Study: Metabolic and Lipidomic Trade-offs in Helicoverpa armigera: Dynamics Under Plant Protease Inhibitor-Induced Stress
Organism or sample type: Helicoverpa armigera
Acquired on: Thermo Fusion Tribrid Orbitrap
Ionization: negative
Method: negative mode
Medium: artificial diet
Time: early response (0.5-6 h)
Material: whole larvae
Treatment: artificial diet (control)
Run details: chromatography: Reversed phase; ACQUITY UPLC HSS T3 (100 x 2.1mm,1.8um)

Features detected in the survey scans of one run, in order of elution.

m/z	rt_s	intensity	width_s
779.6208	733	7.7e4	16
678.5307	733	5.5e4	18
610.5145	733	4.7e4	14
564.5366	733	3.6e4	12
906.5465	733	3.0e4	18
846.6041	733	2.9e4	14
603.5147	733	2.8e4	18
858.7216	733	2.3e4	18
778.5767	733	2.2e4	18
630.5251	733	1.9e4	20
1161.7367	733	1.7e4	39
802.5186	733	1.5e4	21
708.5431	733	1.4e4	14
798.5949	733	1.3e4	16
635.5636	733	9.8e3	32
627.5320	737	4.4e4	23
792.5768	737	3.2e4	18
889.5576	737	2.7e4	44
910.6250	737	2.3e4	18
802.6415	737	2.2e4	16
783.5648	737	2.2e4	18
704.5500	737	1.8e4	25
716.5613	737	1.7e4	12
649.5540	737	1.5e4	16
692.4502	737	1.3e4	14
949.5240	737	1.0e4	14
886.5800	739	8.7e4	14
602.5109	739	7.4e4	16
1034.5555	739	7.2e4	25
888.6154	739	6.6e4	16
808.5483	739	6.2e4	18
717.5946	739	4.7e4	14
293.2126	739	3.7e4	41
1102.5428	739	3.3e4	28
876.5350	739	1.4e4	11
745.5887	739	1.3e4	9
974.5345	739	1.3e4	11
1188.7530	740	4.3e4	41
956.5412	740	2.3e4	28
954.5674	740	2.3e4	20
680.5460	740	2.2e4	14
930.5070	740	1.9e4	35
882.6239	740	1.6e4	28
602.5300	742	7.5e4	12
809.5956	742	1.8e4	21
783.5998	742	1.2e4	11
705.5522	742	9.7e3	23
899.6110	744	5.5e4	14
688.5663	744	5.4e4	12
1000.7389	744	4.9e4	12
925.5946	744	4.1e4	37
810.5640	744	4.0e4	14
955.5992	744	3.5e4	16
652.5881	744	2.3e4	14
979.5608	744	2.3e4	23
826.6435	744	2.2e4	11
710.5561	744	1.9e4	9
1008.5403	744	1.8e4	23
767.5856	744	1.8e4	16
718.5962	744	1.8e4	25
1023.5864	744	1.6e4	14
599.5303	744	1.5e4	11
678.5688	744	1.5e4	14
690.5630	744	1.3e4	20
878.5520	744	1.2e4	12
722.5570	746	6.9e4	12
608.5635	746	5.8e4	14
614.5290	746	5.8e4	16
932.5237	746	4.1e4	16
937.5890	746	4.1e4	27
729.5932	746	3.7e4	9
832.6510	746	3.4e4	11
734.5566	746	3.3e4	12
656.5405	746	3.2e4	16
632.5401	746	2.6e4	12
686.5953	746	2.4e4	14
786.5192	746	2.3e4	12
615.5672	746	2.2e4	14
993.5780	746	2.1e4	12
1000.5108	746	2.1e4	18
894.5485	746	2.1e4	25
1170.5298	746	1.6e4	25
1024.5293	746	1.5e4	25
1047.5486	746	1.4e4	14
741.5920	746	1.4e4	21
854.5074	746	1.3e4	14
1061.5642	746	1.2e4	12
564.5091	746	1.0e4	20
883.6291	746	9.8e3	18
763.6100	747	4.2e4	11
888.6791	747	3.9e4	12
395.3897	747	3.3e4	9
779.5842	747	2.4e4	23
620.5630	747	2.4e4	12
737.5943	747	2.3e4	14
704.5617	747	1.9e4	12
696.5793	747	1.9e4	25
613.5056	747	1.7e4	9
1005.5764	747	1.6e4	23
967.5998	747	1.5e4	14
